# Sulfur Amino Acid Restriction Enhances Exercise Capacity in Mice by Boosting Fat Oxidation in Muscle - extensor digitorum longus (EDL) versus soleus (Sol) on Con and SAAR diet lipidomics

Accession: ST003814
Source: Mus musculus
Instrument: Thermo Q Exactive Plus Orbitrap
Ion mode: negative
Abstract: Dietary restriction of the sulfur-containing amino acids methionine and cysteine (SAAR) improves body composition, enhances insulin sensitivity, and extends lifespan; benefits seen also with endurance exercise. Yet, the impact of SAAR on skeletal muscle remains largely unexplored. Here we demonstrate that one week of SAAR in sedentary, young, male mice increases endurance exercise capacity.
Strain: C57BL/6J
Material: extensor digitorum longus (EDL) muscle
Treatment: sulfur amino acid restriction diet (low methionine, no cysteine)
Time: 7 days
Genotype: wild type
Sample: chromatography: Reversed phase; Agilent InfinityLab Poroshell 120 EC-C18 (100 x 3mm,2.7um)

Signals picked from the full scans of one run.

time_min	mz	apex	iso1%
17.22	697.611	6.0e5	44
17.22	634.614	4.4e5	36
17.22	574.472	1.8e5	-
17.22	894.370	1.7e5	51
17.22	822.757	1.3e5	-
17.22	825.632	1.1e5	-
17.22	920.683	9.7e4	-
17.22	593.552	9.1e4	-
17.24	759.759	7.9e5	61
17.24	679.637	3.0e5	52
17.24	990.628	1.8e5	43
17.26	943.725	7.2e5	70
17.26	720.653	2.2e5	-
17.26	780.392	9.1e4	-
17.29	919.680	1.5e5	-
17.29	591.572	1.4e5	-
17.29	906.672	1.4e5	65
17.29	963.749	9.6e4	-
17.29	353.343	9.0e4	-
17.29	463.453	8.9e4	-
17.29	583.567	7.9e4	-
17.31	594.584	8.1e5	41
17.31	930.717	6.7e5	60
17.31	721.646	1.6e5	42
17.31	713.574	1.2e5	-
17.31	597.583	1.1e5	-
17.31	745.744	1.0e5	-
17.33	615.550	1.1e5	-
17.33	996.790	8.2e4	-
17.33	968.885	8.2e4	-
17.36	827.622	1.4e5	-
17.36	697.564	1.3e5	-
17.36	887.642	1.1e5	73
17.36	773.776	9.2e4	-
17.36	796.705	8.8e4	-
17.38	828.652	3.2e5	55
17.38	809.609	2.4e5	46
17.38	893.709	1.9e5	59
17.38	724.487	1.2e5	110
17.38	718.315	1.0e5	-
17.38	766.695	8.1e4	-
17.40	747.645	8.6e4	-
17.40	989.765	8.6e4	-
17.40	303.233	8.4e4	-
17.43	770.689	1.8e5	-
17.43	696.653	1.7e5	45
17.43	946.699	1.3e5	-
17.45	298.943	1.2e5	-
17.45	911.819	1.1e5	63
17.47	969.740	7.4e5	57
17.47	666.641	2.3e5	38
17.47	565.521	2.0e5	50
17.47	752.677	1.2e5	-
17.47	748.989	8.8e4	-
17.47	972.712	8.3e4	-
17.50	577.593	6.1e5	45
17.50	945.696	1.5e5	-
17.50	783.698	1.4e5	-
17.50	808.612	1.1e5	-
17.52	711.627	7.2e5	49
17.52	648.630	6.1e5	48
17.52	895.680	2.1e5	55
17.52	758.973	1.7e5	49
17.52	639.557	1.4e5	55
17.52	735.398	1.1e5	-
17.52	369.301	8.5e4	-
17.54	831.817	2.2e5	68
17.54	734.670	9.4e4	-
17.54	681.642	8.4e4	-
17.57	692.658	2.3e5	48
17.59	459.327	5.1e5	-
17.59	871.849	1.7e5	43
17.59	659.539	1.5e5	-
17.59	283.192	8.6e4	-
17.59	711.009	7.9e4	-
17.61	921.696	4.6e5	74
17.61	822.642	3.1e5	-
17.61	563.578	3.0e5	43
17.61	757.647	1.2e5	-
17.61	748.487	1.1e5	63
17.64	477.468	3.0e5	38
17.64	681.679	1.4e5	54
17.64	742.998	1.1e5	-
17.64	773.639	7.9e4	-
17.66	832.480	7.5e5	50
17.66	787.658	5.3e5	58
17.66	772.665	4.9e5	29
17.66	760.295	2.4e5	50
17.66	780.709	1.5e5	-
17.66	751.693	1.4e5	-
17.66	605.588	8.3e4	-
17.68	757.611	5.0e5	-
17.68	696.634	1.7e5	-
17.68	744.282	1.2e5	49
17.68	771.759	1.1e5	-
17.68	709.600	8.1e4	-
17.71	754.694	4.4e5	38
17.71	711.672	3.3e5	25
17.71	784.703	1.1e5	-
17.73	680.661	8.3e4	-
17.75	974.727	2.7e5	61
17.75	758.615	2.5e5	88
17.75	864.805	2.0e5	53
17.75	742.665	1.4e5	-
17.75	617.625	1.2e5	-
17.75	327.145	8.0e4	-
17.78	947.711	5.5e5	86
17.78	801.807	5.5e5	68
17.78	460.330	1.7e5	-
17.78	905.745	9.1e4	-
17.78	621.583	8.6e4	-
17.80	726.562	3.1e5	42
17.80	698.626	1.2e5	-
17.80	804.294	8.2e4	-
17.82	798.395	5.7e5	40
17.82	708.674	2.0e5	-
17.82	922.401	1.6e5	50
17.82	808.425	1.1e5	-
17.82	787.791	1.0e5	-
17.82	725.492	9.9e4	-
17.82	725.643	8.0e4	-
17.82	219.845	8.0e4	-
17.85	959.754	1.2e5	50
17.87	831.607	2.1e5	68
17.87	625.614	1.2e5	-
17.87	958.746	1.0e5	-
17.87	834.604	8.3e4	-
17.87	283.119	8.1e4	-
17.89	795.630	7.8e5	60
17.89	921.740	6.0e5	63
17.89	592.612	2.1e5	-
17.89	795.592	2.0e5	56
17.89	897.696	1.7e5	57
17.89	713.586	9.0e4	-
17.89	809.609	9.0e4	-
17.89	815.823	8.8e4	-
17.89	794.727	8.7e4	-
17.89	697.591	8.7e4	-
17.92	639.631	2.1e5	49
17.92	760.284	2.0e5	-
17.94	798.721	1.8e5	45
17.94	551.338	1.3e5	-
17.94	633.619	1.1e5	-
17.94	491.484	8.2e4	-
17.96	923.711	5.1e5	75
17.96	768.711	2.4e5	46
17.96	811.732	1.1e5	-
17.96	297.280	8.7e4	-
17.96	519.348	8.3e4	-
17.96	680.638	7.9e4	-
17.99	852.768	1.0e5	-
17.99	681.642	8.0e4	-
18.01	591.609	4.3e5	-
18.01	694.673	2.3e5	-
18.01	873.865	1.9e5	54
18.01	931.760	9.7e4	56
18.03	939.850	1.7e5	73
18.06	736.683	7.7e5	49
18.06	913.896	1.4e5	46
18.06	742.982	1.1e5	-
18.06	968.887	8.8e4	-
18.06	255.103	8.1e4	-
18.08	619.641	5.7e5	45
18.08	949.726	5.6e5	91
18.08	976.742	3.1e5	57
18.08	657.597	1.7e5	-
18.08	836.457	1.1e5	-
18.08	829.838	8.3e4	-
18.13	605.624	2.2e5	-
18.13	684.600	1.3e5	-
18.13	711.616	9.9e4	-
18.13	991.813	8.5e4	-
18.15	760.308	1.9e5	52
18.15	808.740	1.2e5	-
18.15	744.291	1.0e5	-
18.15	957.776	8.5e4	-
18.15	631.470	7.9e4	-
18.20	860.513	4.8e5	52
18.20	606.628	1.0e5	-
18.20	474.286	9.6e4	-
18.22	738.699	5.2e5	-
18.22	782.725	3.9e5	53
18.22	981.860	3.5e5	64
18.22	812.736	8.7e4	-
18.24	843.854	3.9e5	52
18.24	965.760	3.4e5	-
18.24	997.764	2.9e5	-
18.24	697.534	2.3e5	51
18.24	505.499	2.3e5	42
18.24	950.774	1.8e5	-
18.24	906.852	1.7e5	64
18.24	926.731	9.6e4	-
18.24	724.728	9.6e4	-
18.24	780.709	8.9e4	-
18.24	271.155	8.5e4	-
18.24	748.488	8.2e4	106
18.24	933.775	8.1e4	-
18.24	313.130	7.9e4	-
18.27	724.487	1.0e5	109
18.27	953.742	1.0e5	-
18.27	879.832	1.0e5	70
18.27	744.268	9.5e4	-
18.27	749.616	8.0e4	-
18.29	760.282	1.7e5	52
18.29	655.617	9.2e4	-
18.29	684.607	8.6e4	-
18.31	750.700	1.3e5	-
18.31	659.672	1.0e5	-
18.31	357.156	9.7e4	-
18.31	717.573	9.1e4	-
18.31	331.177	8.0e4	-
18.34	826.426	5.8e5	32
18.34	625.450	1.7e5	-
18.34	682.639	1.2e5	-
18.34	299.114	1.1e5	-
18.34	323.190	9.3e4	-
18.34	301.202	8.2e4	-
18.36	976.789	1.7e5	72
18.36	950.434	1.5e5	56
18.36	819.650	1.4e5	-
18.36	952.747	1.2e5	-
18.41	915.912	1.8e5	46
18.41	661.917	8.7e4	-
18.43	758.959	2.0e5	54
18.43	255.102	8.2e4	-
18.45	796.740	2.1e5	49
18.45	752.718	1.7e5	50
18.45	742.983	1.1e5	52
18.48	667.662	1.4e5	49
18.48	213.077	8.7e4	-
18.50	989.922	1.5e5	80
18.50	680.637	9.3e4	-
18.50	211.134	9.0e4	-
18.52	681.678	2.2e5	44
18.52	590.286	1.8e5	-
18.55	764.714	1.3e5	-
18.55	860.771	8.8e4	-
18.57	653.611	7.9e4	-
18.59	661.687	4.1e5	52
18.59	639.465	2.7e5	44
18.59	934.787	9.9e4	62
18.62	793.615	4.7e5	-
18.62	634.660	1.9e5	-
18.62	374.133	1.1e5	-
18.62	836.774	9.2e4	-
18.62	382.130	8.9e4	-
18.64	793.541	1.2e5	-
18.64	737.705	8.8e4	-
18.64	825.792	8.3e4	-
18.66	885.901	3.8e5	76
18.66	810.757	3.5e5	49
18.66	888.543	3.2e5	47
18.66	476.339	1.1e5	-
18.66	938.840	9.8e4	-
18.68	633.656	3.6e5	-
18.68	766.730	2.9e5	64
18.68	647.672	2.5e5	49
18.68	283.419	9.1e4	-
18.68	244.976	8.3e4	-
18.68	349.242	8.3e4	-
18.71	675.704	3.3e5	50
18.71	742.987	1.0e5	-
18.71	993.790	1.0e5	-
18.73	777.619	1.3e5	-
18.73	744.278	1.0e5	-
18.73	940.854	9.9e4	-
18.73	820.558	8.9e4	-
18.75	725.562	3.4e5	58
18.75	742.667	1.6e5	-
18.75	533.530	9.1e4	-
18.75	778.731	8.7e4	-
18.75	991.813	8.4e4	-
18.80	881.474	6.3e5	46
18.80	760.312	1.3e5	-
18.80	957.959	1.1e5	-
18.82	854.458	3.4e5	44
18.82	978.464	9.5e4	-
18.82	411.348	9.0e4	-
18.82	461.145	8.2e4	-
18.85	653.481	2.8e5	-
18.85	709.709	1.7e5	-
18.85	739.520	1.6e5	61
18.87	862.788	4.5e5	54
18.87	780.747	1.7e5	48
18.87	824.772	1.4e5	-
18.87	952.856	1.1e5	-
18.87	727.531	8.8e4	-
18.87	908.830	8.7e4	-
18.89	749.616	9.5e4	-
18.89	695.693	8.5e4	-
18.89	736.219	8.3e4	-
18.92	723.724	1.9e5	62
18.92	729.678	1.6e5	53
18.92	654.483	1.3e5	-
18.92	441.251	8.9e4	-
18.92	524.234	8.5e4	-
18.92	761.932	8.4e4	-
18.94	888.804	1.4e5	-
18.94	758.978	1.3e5	-
18.94	710.713	9.1e4	-
18.94	667.600	8.5e4	-
18.96	792.746	1.4e5	-
18.96	769.351	1.1e5	-
18.96	779.751	8.8e4	-
18.96	343.177	8.3e4	-
19.03	927.947	2.1e5	67
19.03	998.768	1.7e5	-
19.03	859.659	1.0e5	-
19.03	353.216	8.7e4	-
19.03	255.104	8.1e4	-
19.06	767.688	1.2e5	-
19.06	223.134	1.0e5	-
19.06	741.692	8.8e4	-
19.08	693.532	7.5e5	64
19.08	689.719	2.0e5	-
19.08	396.146	1.8e5	-
19.08	966.872	9.8e4	-
19.08	754.581	8.1e4	-
19.10	838.788	1.7e5	51
19.10	916.574	1.3e5	-
19.10	996.790	9.9e4	-
19.10	470.278	8.1e4	-
19.13	794.762	2.4e5	59
19.13	369.127	1.5e5	-
19.13	382.131	1.0e5	-
19.13	355.112	9.2e4	-
19.15	885.676	3.1e5	73
19.15	667.496	1.8e5	-
19.15	383.144	1.5e5	-
19.15	967.879	1.3e5	-
19.15	506.205	9.8e4	-
19.15	690.722	9.7e4	-
19.15	283.416	8.7e4	-
19.17	909.675	2.5e5	59
19.17	835.660	1.7e5	63
19.17	987.788	1.5e5	54
19.17	397.159	9.9e4	-
19.20	703.735	3.7e5	-
19.20	717.750	2.8e5	-
19.20	777.615	1.3e5	-
19.20	295.228	9.2e4	-
19.20	443.261	8.9e4	-
19.20	350.126	8.2e4	-
19.22	989.757	1.8e5	76
19.22	410.162	1.6e5	-
19.22	737.740	1.0e5	-
19.22	283.112	8.9e4	-
19.24	535.546	5.9e5	43
19.24	909.504	3.0e5	43
19.24	882.488	2.3e5	34
19.24	806.364	1.9e5	-
19.24	980.887	1.3e5	-
19.24	665.355	1.0e5	-
19.27	911.691	5.5e5	71
19.27	751.756	1.7e5	-
19.27	760.286	1.4e5	51
19.27	758.946	1.3e5	-
19.27	936.860	1.2e5	-
19.27	892.835	1.2e5	-
19.27	808.779	1.1e5	-
19.27	821.797	8.3e4	-
19.29	935.690	3.9e5	84
19.29	804.367	2.4e5	-
19.29	704.738	2.3e5	-
19.29	765.771	2.3e5	60
19.29	490.148	8.2e4	-
19.29	524.234	8.0e4	-
19.31	767.549	1.5e5	-
19.31	684.602	1.0e5	-
19.31	424.178	9.6e4	-
19.31	297.280	8.3e4	-
19.34	766.614	1.0e5	-
19.34	791.637	8.8e4	-
19.34	736.211	8.0e4	-
19.36	718.753	1.7e5	-
19.36	969.995	1.7e5	81
19.36	757.708	1.4e5	-
19.36	805.370	1.2e5	-
19.36	454.209	9.9e4	-
19.36	502.210	8.9e4	-
19.36	820.778	8.4e4	-
19.36	301.218	8.0e4	-
19.36	734.935	8.0e4	-
19.38	961.707	3.9e5	79
19.38	455.203	1.3e5	-
19.38	967.764	1.1e5	-
19.38	453.395	9.7e4	-
19.38	752.759	9.5e4	-
19.38	403.174	8.2e4	-
19.38	327.191	7.9e4	-
19.41	563.578	5.2e5	34
19.41	989.803	2.6e5	62
19.41	992.777	2.1e5	95
19.41	988.723	1.4e5	-
19.41	783.735	1.3e5	-
19.43	283.416	9.0e4	-
19.45	822.793	1.6e5	51
19.45	285.098	1.1e5	-
19.45	414.159	9.7e4	-
19.45	255.362	9.5e4	-
